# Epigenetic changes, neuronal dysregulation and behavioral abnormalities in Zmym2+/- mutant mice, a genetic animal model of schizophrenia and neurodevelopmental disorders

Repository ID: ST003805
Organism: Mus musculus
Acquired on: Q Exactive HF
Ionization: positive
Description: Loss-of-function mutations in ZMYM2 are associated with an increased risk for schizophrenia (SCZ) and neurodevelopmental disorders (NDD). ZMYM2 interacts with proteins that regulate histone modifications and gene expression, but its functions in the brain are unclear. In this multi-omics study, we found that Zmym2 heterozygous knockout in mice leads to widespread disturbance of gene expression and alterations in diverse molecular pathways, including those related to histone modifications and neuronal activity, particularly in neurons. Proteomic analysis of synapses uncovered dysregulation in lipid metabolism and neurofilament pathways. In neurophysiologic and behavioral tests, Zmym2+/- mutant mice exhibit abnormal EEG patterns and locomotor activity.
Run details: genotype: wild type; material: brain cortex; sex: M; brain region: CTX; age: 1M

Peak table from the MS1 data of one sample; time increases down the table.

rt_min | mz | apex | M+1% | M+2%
6.88 | 754.535 | 3.6e5 | 59 | -
6.89 | 198.186 | 1.4e6 | - | -
6.89 | 728.521 | 4.9e5 | 41 | -
6.89 | 678.506 | 3.6e5 | 32 | -
6.89 | 167.090 | 1.4e6 | - | -
6.89 | 158.027 | 3.4e5 | - | -
6.89 | 745.560 | 3.2e5 | - | -
6.90 | 100.076 | 1.6e6 | - | -
6.90 | 331.259 | 8.5e5 | 18 | -
6.90 | 90.091 | 5.7e5 | - | -
6.90 | 114.067 | 1.3e6 | - | -
6.90 | 769.558 | 4.6e5 | 80 | -
6.90 | 74.097 | 4.5e5 | - | -
6.90 | 757.052 | 4.4e5 | 17 | -
6.91 | 97.076 | 3.3e5 | - | -
6.91 | 116.107 | 1.7e6 | - | -
6.91 | 81.618 | 9.2e5 | - | -
6.91 | 182.081 | 5.3e5 | - | -
6.91 | 784.576 | 3.0e5 | - | -
6.91 | 146.165 | 5.6e5 | - | -
6.92 | 175.140 | 1.4e6 | - | -
6.93 | 175.140 | 1.0e6 | - | -
6.93 | 173.130 | 9.9e5 | - | -
6.94 | 144.982 | 5.3e5 | - | -
6.94 | 165.114 | 4.1e5 | - | -
6.94 | 116.107 | 2.0e6 | - | -
6.94 | 372.311 | 1.6e6 | 22 | 2
6.94 | 123.056 | 3.3e5 | - | -
6.95 | 100.076 | 1.8e6 | - | -
6.95 | 165.055 | 6.7e5 | - | -
6.95 | 114.067 | 1.8e6 | - | -
6.95 | 196.170 | 8.4e5 | - | -
6.95 | 136.076 | 4.7e5 | 10 | -
6.96 | 128.131 | 5.9e5 | - | -
6.96 | 198.186 | 1.5e6 | - | -
6.96 | 165.055 | 7.2e5 | 9 | -
6.96 | 83.060 | 4.0e5 | 5 | -
6.96 | 165.114 | 3.8e5 | - | -
6.96 | 226.045 | 2.8e5 | 13 | -
6.97 | 114.067 | 1.9e6 | 5 | -
6.97 | 288.290 | 8.1e5 | - | -
6.97 | 406.132 | 3.1e5 | - | -
6.97 | 97.076 | 2.8e5 | - | -
6.98 | 146.980 | 2.7e5 | - | -
6.98 | 74.097 | 1.7e6 | - | -
6.99 | 198.185 | 1.5e6 | - | -
6.99 | 136.048 | 3.2e5 | - | -
6.99 | 87.055 | 3.8e5 | - | -
6.99 | 102.074 | 2.8e5 | 8 | -
6.99 | 196.170 | 8.3e5 | - | -
6.99 | 144.982 | 5.6e5 | - | -
7.00 | 74.097 | 2.2e6 | - | -
7.00 | 114.067 | 2.0e6 | - | -
7.00 | 100.076 | 1.8e6 | 5 | -
7.00 | 198.186 | 1.5e6 | - | -
7.00 | 126.022 | 4.9e5 | - | -
7.01 | 83.060 | 3.5e5 | - | -
7.03 | 87.055 | 3.9e5 | - | -
7.03 | 316.321 | 2.8e5 | - | -
7.03 | 138.128 | 3.5e5 | 11 | -
7.03 | 83.060 | 3.3e5 | - | -
7.03 | 102.074 | 3.3e5 | - | -
7.03 | 165.114 | 3.1e5 | - | -
7.03 | 123.056 | 3.0e5 | - | -
7.04 | 305.098 | 1.8e6 | 13 | 2
7.04 | 288.290 | 8.5e5 | - | -
7.04 | 144.982 | 5.7e5 | - | -
7.04 | 158.154 | 1.1e6 | 12 | -
7.04 | 148.061 | 7.5e5 | 6 | -
7.04 | 182.081 | 5.7e5 | - | -
7.04 | 327.080 | 4.9e5 | - | -
7.04 | 230.140 | 3.8e5 | - | -
7.05 | 138.128 | 3.7e5 | - | -
7.06 | 174.137 | 3.8e5 | - | -
7.06 | 138.128 | 3.4e5 | - | -
7.06 | 146.165 | 1.3e6 | 8 | -
7.06 | 83.060 | 2.7e5 | - | -
7.08 | 196.170 | 8.7e5 | - | -
7.08 | 87.055 | 4.2e5 | - | -
7.09 | 86.096 | 1.6e6 | - | -
7.09 | 198.186 | 1.5e6 | - | -
7.09 | 158.027 | 3.0e5 | - | -
7.10 | 216.086 | 3.0e5 | - | -
7.10 | 86.096 | 2.6e6 | - | -
7.10 | 102.128 | 3.3e5 | - | -
7.11 | 189.087 | 5.0e5 | 9 | -
7.11 | 196.170 | 8.9e5 | - | -
7.11 | 100.076 | 1.8e6 | - | -
7.12 | 90.091 | 1.5e6 | 5 | -
7.12 | 176.066 | 5.5e5 | 8 | -
7.12 | 87.055 | 4.2e5 | - | -
7.12 | 123.056 | 3.3e5 | - | -
7.12 | 102.128 | 3.9e5 | - | -
7.13 | 87.055 | 3.9e5 | - | -
7.14 | 133.105 | 1.1e6 | - | -
7.14 | 130.087 | 3.1e5 | - | -
7.14 | 198.186 | 1.5e6 | - | -
7.14 | 196.170 | 9.1e5 | - | -
7.14 | 150.059 | 5.0e5 | - | -
7.15 | 86.097 | 2.8e6 | - | -
7.15 | 144.982 | 4.2e5 | - | -
7.16 | 150.059 | 2.6e6 | - | -
7.16 | 86.096 | 2.1e6 | - | -
7.16 | 100.076 | 1.7e6 | - | -
7.16 | 114.067 | 1.3e6 | - | -
7.16 | 226.952 | 3.1e5 | - | -
7.16 | 158.027 | 3.1e5 | - | -
7.16 | 83.060 | 2.8e5 | - | -
7.17 | 102.128 | 5.8e5 | - | -
7.18 | 144.982 | 4.3e5 | - | -
7.18 | 114.067 | 1.4e6 | - | -
7.18 | 146.165 | 1.2e6 | - | -
7.18 | 192.160 | 5.0e5 | 11 | -
7.19 | 194.023 | 3.2e5 | - | -
7.19 | 733.623 | 3.0e5 | 49 | 13
7.19 | 104.053 | 4.2e5 | 4 | -
7.20 | 100.076 | 1.7e6 | - | -
7.20 | 133.032 | 1.0e6 | 7 | 5
7.20 | 196.170 | 8.3e5 | - | -
7.20 | 759.637 | 7.5e5 | 45 | 14
7.20 | 757.621 | 5.0e5 | 45 | -
7.22 | 144.982 | 3.5e5 | - | -
7.23 | 102.128 | 7.4e5 | - | -
7.23 | 198.186 | 1.3e6 | - | -
7.24 | 754.089 | 3.6e5 | - | -
7.24 | 114.067 | 1.2e6 | - | -
7.24 | 81.399 | 6.0e5 | - | -
7.24 | 130.087 | 4.4e5 | 6 | -
7.25 | 184.074 | 1.8e6 | - | -
7.26 | 81.288 | 1.9e6 | - | -
7.26 | 81.289 | 9.6e5 | - | -
7.26 | 81.400 | 8.3e5 | - | -
7.26 | 182.899 | 5.0e5 | - | -
7.26 | 81.400 | 4.3e5 | - | -
7.26 | 769.562 | 3.8e5 | - | -
7.26 | 100.076 | 1.6e6 | - | -
7.27 | 101.071 | 9.8e5 | - | -
7.27 | 81.064 | 6.1e5 | - | -
7.27 | 754.591 | 2.3e6 | 25 | 4
7.27 | 81.176 | 3.1e5 | - | -
7.27 | 90.091 | 2.9e5 | - | -
7.28 | 198.186 | 1.4e6 | - | -
7.28 | 102.128 | 8.2e5 | - | -
7.28 | 81.065 | 7.0e5 | - | -
7.28 | 124.087 | 2.4e6 | - | -
7.29 | 751.572 | 2.0e6 | 50 | -
7.30 | 114.067 | 1.3e6 | - | -
7.30 | 146.165 | 6.5e5 | - | -
7.30 | 717.591 | 3.1e5 | 43 | 13
7.30 | 184.074 | 1.0e6 | - | -
7.31 | 124.087 | 2.7e6 | - | -
7.31 | 198.186 | 1.4e6 | - | -
7.32 | 101.071 | 1.0e6 | - | -
7.32 | 196.170 | 8.8e5 | - | -
7.32 | 170.129 | 3.2e5 | - | -
7.33 | 725.557 | 5.0e5 | 40 | 10
7.34 | 146.165 | 9.5e5 | - | -
7.34 | 86.097 | 5.3e5 | - | -
7.34 | 165.114 | 3.1e5 | - | -
7.34 | 102.128 | 1.3e6 | - | -
7.34 | 170.129 | 3.7e5 | - | -
7.35 | 101.071 | 9.8e5 | - | -
7.35 | 114.067 | 1.2e6 | - | -
7.35 | 102.128 | 1.4e6 | - | -
7.35 | 101.071 | 1.0e6 | - | -
7.36 | 124.087 | 2.8e6 | - | -
7.36 | 146.165 | 1.1e6 | - | -
7.36 | 161.092 | 3.0e5 | - | -
7.36 | 295.166 | 2.8e5 | - | -
7.37 | 132.102 | 8.3e5 | - | -
7.37 | 165.114 | 3.8e5 | - | -
7.37 | 90.091 | 2.9e5 | - | -
7.38 | 124.087 | 2.7e6 | - | -
7.38 | 146.165 | 1.2e6 | - | -
7.38 | 186.124 | 4.9e5 | 11 | -
7.38 | 100.076 | 1.7e6 | - | -
7.38 | 198.186 | 1.4e6 | - | -
7.38 | 114.067 | 1.2e6 | - | -
7.38 | 100.112 | 2.9e5 | - | -
7.38 | 258.109 | 2.7e5 | 13 | -
7.38 | 170.129 | 4.7e5 | - | -
7.40 | 90.977 | 1.1e6 | - | -
7.40 | 196.170 | 8.5e5 | - | -
7.40 | 146.093 | 2.3e6 | 5 | -
7.40 | 102.128 | 1.6e6 | - | -
7.40 | 158.964 | 7.4e5 | - | -
7.41 | 116.107 | 3.9e5 | 9 | -
7.41 | 124.087 | 2.6e6 | - | -
7.42 | 198.186 | 1.2e6 | - | -
7.42 | 102.128 | 1.6e6 | - | -
7.42 | 196.170 | 7.5e5 | - | -
7.42 | 170.129 | 4.6e5 | - | -
7.43 | 294.939 | 1.4e6 | - | -
7.43 | 102.128 | 1.7e6 | - | -
7.43 | 101.071 | 7.4e5 | - | -
7.45 | 362.926 | 2.3e6 | 6 | -
7.45 | 102.128 | 1.7e6 | - | -
7.45 | 498.902 | 8.9e5 | - | -
7.45 | 566.889 | 5.4e5 | 11 | -
7.45 | 756.551 | 3.6e5 | 44 | 9
7.45 | 634.876 | 3.5e5 | 13 | 6
7.45 | 116.107 | 3.1e5 | - | -
7.45 | 294.939 | 1.6e6 | 5 | 2
7.45 | 165.114 | 3.7e5 | - | -
7.46 | 100.076 | 1.6e6 | - | -
7.46 | 430.914 | 1.9e6 | - | -
7.47 | 198.186 | 1.4e6 | - | -
7.47 | 114.067 | 8.1e5 | - | -
7.47 | 101.071 | 7.4e5 | - | -
7.47 | 170.129 | 5.3e5 | - | -
7.47 | 104.107 | 4.5e5 | - | -
7.47 | 214.969 | 3.7e5 | - | -
7.48 | 102.128 | 2.0e6 | - | -
7.48 | 100.076 | 1.6e6 | - | -
7.50 | 114.067 | 9.7e5 | - | -
7.50 | 196.170 | 8.1e5 | - | -
7.50 | 158.027 | 3.5e5 | - | -
7.51 | 196.170 | 8.8e5 | - | -
7.52 | 198.186 | 1.4e6 | - | -
7.52 | 114.067 | 1.2e6 | - | -
7.52 | 104.107 | 3.9e5 | 6 | -
7.52 | 100.112 | 3.4e5 | - | -
7.52 | 100.076 | 1.7e6 | - | -
7.52 | 101.071 | 7.2e5 | - | -
7.52 | 143.154 | 4.2e5 | - | -
7.53 | 118.087 | 2.1e6 | - | -
7.53 | 165.114 | 4.4e5 | - | -
7.53 | 132.102 | 3.1e5 | - | -
7.53 | 162.050 | 5.0e5 | - | -
7.55 | 298.025 | 4.9e5 | 7 | -
7.55 | 170.100 | 7.5e5 | - | -
7.56 | 80.131 | 2.7e6 | - | -
7.56 | 162.050 | 1.0e6 | 5 | -
7.56 | 306.075 | 3.3e5 | 8 | -
7.57 | 198.185 | 1.5e6 | - | -
7.57 | 114.066 | 1.3e6 | - | -
7.57 | 170.129 | 6.5e5 | - | -
7.57 | 101.071 | 6.1e5 | - | -
7.57 | 119.090 | 5.1e5 | 8 | -
7.58 | 170.100 | 1.2e6 | 6 | -
7.58 | 143.154 | 4.1e5 | - | -
7.58 | 72.081 | 1.9e6 | 5 | 2
7.58 | 101.071 | 6.5e5 | - | -
7.58 | 202.180 | 2.9e5 | - | -
7.59 | 100.076 | 1.7e6 | - | -
7.59 | 196.170 | 8.5e5 | - | -
7.59 | 165.114 | 4.7e5 | - | -
7.59 | 125.131 | 4.7e5 | - | -
7.59 | 114.067 | 1.4e6 | - | -
7.59 | 75.100 | 5.6e5 | - | -
7.59 | 171.186 | 3.7e5 | - | -
7.59 | 148.097 | 3.3e5 | 9 | -
7.60 | 229.155 | 3.0e5 | 12 | -
7.60 | 158.027 | 3.6e5 | - | -
7.61 | 75.100 | 5.9e5 | - | -
7.62 | 124.087 | 2.2e6 | - | -
7.62 | 196.170 | 8.8e5 | - | -
7.62 | 130.086 | 2.9e5 | - | -
7.62 | 148.097 | 4.0e5 | - | -
7.62 | 144.982 | 3.9e5 | - | -
7.63 | 104.107 | 4.3e5 | - | -
7.63 | 158.027 | 3.1e5 | 9 | -
7.63 | 225.135 | 3.3e5 | 12 | -
7.63 | 83.060 | 2.8e5 | - | -
7.63 | 124.087 | 2.2e6 | - | -
7.63 | 162.076 | 9.6e5 | 6 | -
7.64 | 165.114 | 5.4e5 | 10 | -
7.64 | 101.071 | 6.3e5 | - | -
7.64 | 171.186 | 4.1e5 | - | -
7.64 | 137.046 | 3.5e5 | - | -
7.65 | 198.185 | 1.5e6 | - | -
7.65 | 100.112 | 3.3e5 | - | -
7.65 | 106.086 | 2.8e5 | - | -
7.66 | 101.071 | 6.4e5 | - | -
7.66 | 137.046 | 4.5e5 | - | -
7.67 | 198.185 | 1.5e6 | - | -
7.67 | 132.102 | 5.2e5 | - | -
7.67 | 100.076 | 1.9e6 | - | -
7.67 | 114.067 | 1.7e6 | - | -
7.67 | 349.054 | 1.1e6 | 12 | -
7.67 | 590.322 | 5.5e5 | 32 | 7
7.68 | 568.340 | 1.9e6 | - | -
7.68 | 165.114 | 4.6e5 | - | -
7.68 | 137.046 | 4.5e5 | - | -
7.68 | 100.112 | 3.3e5 | - | -
7.68 | 106.086 | 2.2e6 | - | -
7.68 | 126.137 | 1.3e6 | - | -
7.69 | 569.343 | 6.8e5 | - | -
7.69 | 566.322 | 5.8e5 | 29 | -
7.70 | 124.087 | 1.8e6 | - | -
7.70 | 114.066 | 1.7e6 | 5 | -
7.70 | 278.125 | 3.6e5 | 12 | -
7.70 | 192.024 | 4.1e5 | - | -
7.71 | 196.170 | 8.5e5 | - | -
7.71 | 80.050 | 3.0e5 | - | -
7.71 | 88.076 | 3.4e5 | - | -
7.71 | 550.387 | 4.1e5 | 36 | -
7.72 | 122.925 | 1.9e6 | - | -
7.72 | 198.185 | 1.4e6 | - | -
7.72 | 606.296 | 9.5e5 | 35 | -
7.72 | 84.044 | 2.9e6 | - | -
7.72 | 120.066 | 1.7e6 | - | -
7.72 | 798.541 | 1.1e6 | 40 | -
7.72 | 588.343 | 4.8e5 | 30 | -
7.72 | 164.009 | 4.2e5 | - | -
7.73 | 124.923 | 1.6e6 | - | -
7.73 | 195.978 | 1.4e6 | - | -
7.73 | 772.525 | 7.7e5 | 56 | 15
7.73 | 174.896 | 6.6e5 | - | -
7.73 | 152.022 | 2.9e5 | - | -
7.73 | 207.998 | 1.7e6 | 6 | 11
7.73 | 644.273 | 6.1e5 | 31 | 15
7.73 | 666.257 | 4.0e5 | 25 | -
7.73 | 393.007 | 3.2e5 | - | -
7.74 | 102.055 | 2.9e6 | 5 | -
7.75 | 408.981 | 2.9e6 | 11 | 26
7.75 | 245.954 | 9.3e5 | - | -
7.75 | 707.857 | 3.0e5 | - | -
7.75 | 446.937 | 2.8e6 | 11 | 30
7.75 | 631.946 | 3.5e5 | - | -
7.75 | 195.978 | 2.6e6 | 4 | 13
7.75 | 105.074 | 1.9e6 | - | -
7.75 | 484.893 | 1.5e6 | 14 | 40
7.75 | 263.944 | 9.0e5 | - | -
7.75 | 329.915 | 6.4e5 | 11 | -
7.75 | 347.905 | 4.8e5 | - | -
7.75 | 652.816 | 4.6e5 | 28 | 47
7.75 | 669.902 | 4.1e5 | 15 | -
7.75 | 207.889 | 3.9e5 | - | -
7.75 | 371.025 | 3.1e5 | - | -
7.76 | 568.854 | 8.6e5 | 10 | 44
7.76 | 646.288 | 7.9e5 | - | -
7.76 | 429.851 | 2.9e6 | 10 | 36
7.76 | 181.962 | 1.2e6 | - | -
7.76 | 252.045 | 8.6e5 | 11 | -
7.76 | 359.905 | 5.5e5 | - | -
7.76 | 397.861 | 4.5e5 | - | -
7.76 | 765.695 | 4.1e5 | - | -
7.76 | 736.777 | 2.9e5 | 25 | 73
7.76 | 363.900 | 2.7e5 | - | -
7.77 | 513.813 | 2.1e6 | 10 | 39
7.77 | 279.939 | 2.9e5 | - | -
7.77 | 225.977 | 2.8e5 | - | -
7.77 | 274.873 | 9.6e5 | - | -
7.77 | 599.772 | 8.3e5 | 13 | -
7.77 | 681.734 | 6.3e5 | 18 | 60
7.78 | 102.128 | 1.7e6 | - | -
7.78 | 460.768 | 1.4e6 | - | -
7.78 | 597.774 | 1.4e6 | - | -
7.78 | 374.808 | 2.6e6 | - | -
7.78 | 626.692 | 8.8e5 | 12 | 53
7.78 | 710.654 | 5.7e5 | 13 | -
7.78 | 210.882 | 3.7e5 | - | -
7.79 | 542.732 | 2.6e6 | 8 | 55
7.79 | 214.850 | 7.9e5 | - | -
7.79 | 517.808 | 3.5e5 | - | -
7.79 | 126.921 | 3.4e5 | - | -
7.80 | 102.128 | 1.6e6 | - | -
7.80 | 376.806 | 1.0e6 | 6 | -
7.80 | 464.736 | 3.7e5 | - | -
7.80 | 712.652 | 3.4e5 | 13 | 42
7.80 | 546.728 | 3.3e5 | - | -
7.80 | 564.324 | 3.2e5 | - | -
7.80 | 601.769 | 3.1e5 | - | -
7.80 | 462.766 | 2.8e5 | - | -
7.80 | 296.813 | 9.4e5 | - | -
7.80 | 442.796 | 2.7e5 | - | -
7.80 | 433.846 | 4.3e5 | - | -
7.81 | 106.050 | 2.2e6 | - | -
7.81 | 102.128 | 1.5e6 | - | -
7.81 | 349.884 | 9.5e5 | 8 | 29
7.81 | 114.066 | 9.2e5 | - | -
7.81 | 214.850 | 9.0e5 | - | -
7.81 | 265.923 | 9.0e5 | 6 | 22
7.81 | 294.843 | 7.4e5 | - | -
7.81 | 380.774 | 7.2e5 | - | -
7.81 | 358.834 | 3.3e5 | - | -
7.81 | 274.873 | 1.2e6 | - | -
7.81 | 176.894 | 4.9e5 | - | -
7.81 | 382.772 | 2.8e5 | - | -
7.81 | 298.811 | 2.7e5 | - | -
7.82 | 198.186 | 1.1e6 | - | -
7.82 | 190.912 | 4.5e5 | - | -
7.82 | 124.087 | 1.4e6 | - | -
7.83 | 274.873 | 9.2e5 | 6 | -
7.83 | 212.843 | 2.9e5 | - | -
7.84 | 87.044 | 1.6e6 | - | -
7.84 | 130.050 | 1.8e6 | - | -
7.84 | 114.067 | 9.0e5 | - | -
7.85 | 124.087 | 1.5e6 | - | -
7.85 | 644.273 | 3.7e5 | 27 | 13
7.85 | 196.170 | 7.3e5 | - | -
7.87 | 102.128 | 1.8e6 | - | -
7.87 | 320.075 | 1.4e6 | 15 | -
7.87 | 282.120 | 9.1e5 | - | -
7.87 | 188.069 | 6.0e5 | - | -
7.88 | 223.972 | 2.3e6 | - | -
7.88 | 198.186 | 1.3e6 | - | -
7.88 | 118.087 | 5.4e5 | - | -
7.89 | 87.044 | 1.2e6 | - | -
